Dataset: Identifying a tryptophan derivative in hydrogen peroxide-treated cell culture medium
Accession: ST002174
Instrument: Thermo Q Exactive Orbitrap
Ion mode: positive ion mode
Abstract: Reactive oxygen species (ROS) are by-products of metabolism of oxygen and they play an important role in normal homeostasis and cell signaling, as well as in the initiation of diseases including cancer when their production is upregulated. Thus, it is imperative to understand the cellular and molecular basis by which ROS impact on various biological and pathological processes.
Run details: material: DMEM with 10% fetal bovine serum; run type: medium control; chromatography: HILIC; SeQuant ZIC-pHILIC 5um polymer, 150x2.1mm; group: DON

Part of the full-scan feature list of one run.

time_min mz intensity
24.60 128.5519 6.1e4
24.60 904.7959 6.1e4
24.60 972.7203 5.8e4
24.60 214.9394 5.1e4
24.60 208.9926 3.8e4
24.64 801.3123 4.8e5
24.64 948.7648 4.5e5
24.64 833.7833 3.7e5
24.64 102.9746 3.1e5
24.64 959.7569 2.8e5
24.64 506.8727 2.7e5
24.64 854.2938 2.7e5
24.64 832.3117 2.6e5
24.64 812.3021 2.5e5
24.64 954.6836 2.4e5
24.64 519.8363 2.3e5
24.64 475.8724 2.1e5
24.64 625.8008 2.1e5
24.64 644.3385 1.9e5
24.64 645.8096 1.9e5
24.64 105.9878 1.7e5
24.64 169.0648 1.7e5
24.64 594.8002 1.7e5
24.64 835.7555 1.6e5
24.64 253.9616 1.3e5
24.64 918.2660 1.3e5
24.64 360.8770 1.2e5
24.64 572.8185 1.2e5
24.64 981.7371 1.1e5
24.64 949.2654 1.1e5
24.64 773.7557 1.0e5
24.64 708.3115 9.5e4
24.64 461.6193 8.2e4
24.64 433.8815 7.2e4
24.64 129.1302 6.6e4
24.64 248.9304 6.4e4
24.64 542.3204 5.9e4
24.64 765.7409 5.5e4
24.67 541.8184 4.7e5
24.67 979.7652 4.5e5
24.67 539.8454 4.3e5
24.67 826.7376 4.1e5
24.67 749.8003 3.9e5
24.67 303.5249 3.8e5
24.67 168.9865 3.5e5
24.67 698.7661 3.5e5
24.67 843.3030 3.5e5
24.67 537.8728 3.1e5
24.67 561.8276 2.9e5
24.67 104.0086 2.9e5
24.67 404.8854 2.7e5
24.67 802.7826 2.7e5
24.67 190.9532 2.7e5
24.67 728.3205 2.6e5
24.67 435.8543 2.6e5
24.67 874.3029 2.6e5
24.67 550.8363 2.6e5
24.67 790.3215 2.4e5
24.67 938.2754 2.3e5
24.67 687.8005 2.2e5
24.67 622.3565 2.2e5
24.67 443.9032 2.0e5
24.67 932.7012 1.9e5
24.67 729.7917 1.8e5
24.67 296.8237 1.8e5
24.67 910.7197 1.8e5
24.67 678.7689 1.7e5
24.67 711.7551 1.6e5
24.67 572.8053 1.6e5
24.67 823.2944 1.5e5
24.67 709.7826 1.4e5
24.67 980.2666 1.4e5
24.67 824.7648 1.4e5
24.67 848.7192 1.3e5
24.67 907.2761 1.3e5
24.67 317.9152 1.3e5
24.67 526.8305 1.2e5
24.67 855.7645 1.2e5
24.67 560.3560 1.2e5
24.67 970.7474 1.2e5
24.67 689.7735 1.1e5
24.67 976.6667 1.1e5
24.67 865.2846 1.1e5
24.67 129.3598 9.5e4
24.67 211.9512 8.6e4
24.67 929.2577 8.0e4
24.67 628.3206 7.3e4
24.67 186.9356 7.1e4
24.67 526.6615 7.0e4
24.67 527.1028 6.7e4
24.67 991.2587 5.8e4
24.67 81.3416 5.7e4
24.67 721.7771 5.6e4
24.67 106.9516 5.2e4
24.67 101.6471 4.9e4
24.71 528.8547 4.0e5
24.71 129.0342 3.6e5
24.71 717.3296 3.6e5
24.71 298.9212 3.2e5
24.71 686.3297 2.8e5
24.71 499.8269 2.5e5
24.71 234.7204 2.4e5
24.71 235.1127 1.8e5
24.71 947.7957 1.8e5
24.71 762.7641 1.5e5
24.71 740.7829 1.4e5
24.71 274.6600 1.3e5
24.71 275.1568 1.0e5
24.71 904.7748 8.5e4
24.71 318.5881 6.7e4
24.71 889.7452 6.7e4
24.71 341.2233 6.0e4
24.71 518.3656 5.8e4
24.71 208.8830 5.6e4
24.71 125.0823 4.9e4
24.71 371.8810 4.7e4
24.74 303.5190 2.4e5
24.74 784.7459 7.7e4
24.74 488.8366 7.3e4
24.74 708.8109 5.3e4
24.74 106.9918 4.9e4
24.74 133.8425 4.9e4
24.77 128.8743 4.2e5
24.77 274.9906 2.8e5
24.77 393.8630 2.0e5
24.77 455.8630 1.4e5
24.77 580.3659 1.1e5
24.77 128.5485 8.3e4
24.77 128.9871 6.2e4
24.77 378.8781 4.8e4
24.77 992.7287 4.7e4
24.81 303.5224 3.7e5
24.81 128.7764 1.1e5
24.81 213.9386 1.0e5
24.81 252.0245 6.9e4
24.81 129.3567 5.6e4
24.84 358.8792 6.5e4
24.87 226.1947 4.6e4
24.87 94.0455 4.5e4
24.90 166.9745 1.2e5
24.90 129.0570 1.1e5
24.90 433.8818 4.4e4
24.90 461.6260 3.9e4
24.92 296.8265 7.6e4
24.92 340.9972 7.0e4
24.94 308.8848 7.4e4
24.94 310.8763 5.5e4
24.96 312.9065 9.0e4
24.96 583.2754 7.2e4
25.00 292.9072 1.2e5
25.00 226.9358 9.3e4
25.00 206.9426 8.9e4
25.00 296.0506 6.6e4
25.00 258.9357 5.7e4
25.00 152.9718 4.5e4
25.00 324.9072 4.0e4
25.00 186.9116 3.8e4
25.02 297.0122 4.8e4
25.04 256.0581 1.4e5
25.04 484.8942 1.1e5
25.04 164.9201 7.3e4
25.04 270.8840 6.1e4
25.04 192.9643 5.1e4
25.04 252.9150 4.8e4
25.04 286.9271 4.5e4
25.04 250.9324 4.3e4
25.04 128.8746 3.8e4
25.06 268.8923 1.8e5
25.06 180.9634 1.1e5
25.06 204.9124 8.3e4
25.06 374.8563 5.5e4
25.08 202.9209 2.4e5
25.08 185.1267 5.1e4
25.08 168.9070 4.5e4
25.08 164.9296 4.0e4
25.10 129.0327 1.7e5
25.10 186.9435 1.6e5
25.10 112.9800 1.5e5
25.10 136.9496 6.2e4
25.10 601.2858 5.9e4
25.10 142.9385 5.7e4
25.10 142.9478 3.6e4
25.12 140.9712 2.4e5
25.12 162.9287 1.5e5
25.12 120.9725 1.0e5
25.12 175.1185 9.7e4
25.12 203.9550 6.5e4
25.12 139.0500 6.0e4
25.19 137.9837 1.2e5
25.19 122.0065 9.9e4
25.19 96.9578 8.5e4
25.28 406.1882 4.5e4
25.30 84.9118 5.3e4
25.35 141.0508 1.6e5
25.35 290.8834 1.1e5
25.35 334.8731 6.6e4
25.35 396.8734 5.0e4
25.35 356.8549 4.9e4
25.37 250.8911 2.4e5
25.37 312.8911 6.5e4
25.37 212.1498 4.3e4
25.39 184.9197 3.3e5
25.42 266.8649 2.1e5
25.42 328.8650 6.7e4
25.42 306.8572 6.4e4
25.42 218.8949 4.8e4
25.42 124.0412 4.6e4
25.42 350.8471 4.5e4
25.44 200.8934 3.3e5
25.44 322.8312 6.0e4
25.44 366.8209 4.3e4
25.44 212.0399 3.8e4
25.46 122.9456 6.8e4
25.46 344.8390 6.7e4
25.46 444.7953 4.0e4
25.46 284.8368 3.9e4
25.49 282.8387 2.2e5
25.49 80.9544 1.2e5
25.49 382.7948 4.6e4
25.49 338.8050 4.4e4
25.56 94.9130 1.3e5
25.61 138.9192 4.8e5
25.61 298.8126 3.9e5
25.61 243.9799 2.4e5
25.61 260.8567 2.0e5
25.61 360.8126 1.5e5
25.61 79.9903 1.1e5
25.61 300.8106 1.0e5
25.61 218.8652 9.7e4
25.61 460.7690 8.4e4
25.61 322.8569 7.0e4
25.61 288.0058 6.7e4
25.61 354.7788 6.0e4
25.61 153.9575 5.7e4
25.61 622.7256 5.6e4
25.61 137.9802 5.3e4
25.61 234.8651 5.2e4
25.61 98.9262 4.8e4
25.61 140.9174 4.5e4
25.61 522.7696 4.3e4
25.61 362.8107 4.2e4
25.61 262.8547 4.1e4
25.61 422.8130 4.0e4
25.61 660.6817 3.7e4
25.63 232.8411 4.3e5
25.63 314.7863 3.6e5
25.63 376.7866 2.7e5
25.63 338.8309 1.9e5
25.63 180.8710 1.5e5
25.63 316.7845 1.1e5
25.63 234.8390 1.1e5
25.63 438.7870 9.3e4
25.63 238.8748 6.0e4
25.63 370.7526 5.2e4
25.66 278.8287 1.4e5
25.66 212.8416 3.8e4
25.68 94.9469 1.7e5
25.70 476.7429 9.3e4
25.70 250.8424 8.3e4
25.70 414.7425 4.9e4
25.72 194.8764 1.8e5
25.72 94.9464 1.6e5
25.72 176.8318 1.3e5
25.72 198.9222 1.2e5
25.72 177.8782 1.0e5
25.72 172.9191 9.4e4
25.72 252.0484 8.6e4
25.72 340.8290 6.1e4
25.72 638.6996 6.0e4
25.72 398.7687 5.6e4
25.72 538.7433 5.4e4
25.72 478.7409 4.0e4
25.74 94.9132 1.7e5
25.74 160.8636 5.2e4
25.74 152.9198 5.1e4
25.74 254.8641 4.6e4
25.74 212.0379 4.1e4
25.76 94.9130 1.5e5
25.81 112.9315 5.5e4
25.83 176.9184 8.4e4
25.88 124.0411 5.1e4
25.94 139.0500 4.9e4
26.04 234.8688 5.7e4
26.06 218.8913 3.8e4
26.08 266.8648 7.5e4
26.15 184.9196 9.2e4
26.15 178.9027 6.1e4
26.15 146.9254 5.1e4
26.18 209.0682 5.2e4
26.20 250.8910 6.1e4
26.22 218.8950 7.1e4
26.22 202.9175 4.5e4
26.50 234.9171 7.0e4
26.52 175.1187 7.9e4
26.57 168.9458 9.4e4
26.61 124.0413 6.3e4
26.61 362.1798 5.7e4
26.64 212.1513 5.8e4
26.71 212.1493 5.1e4
26.92 212.1507 6.3e4
26.94 212.1521 4.4e4
27.01 212.0398 5.6e4
27.37 212.0379 6.0e4
27.84 124.0412 7.6e4
27.88 212.1494 6.0e4
28.00 124.0412 7.9e4
28.07 343.1436 3.6e4
28.11 212.1492 5.7e4
28.41 124.0412 7.9e4
28.67 212.1492 6.0e4
29.68 124.0412 8.3e4
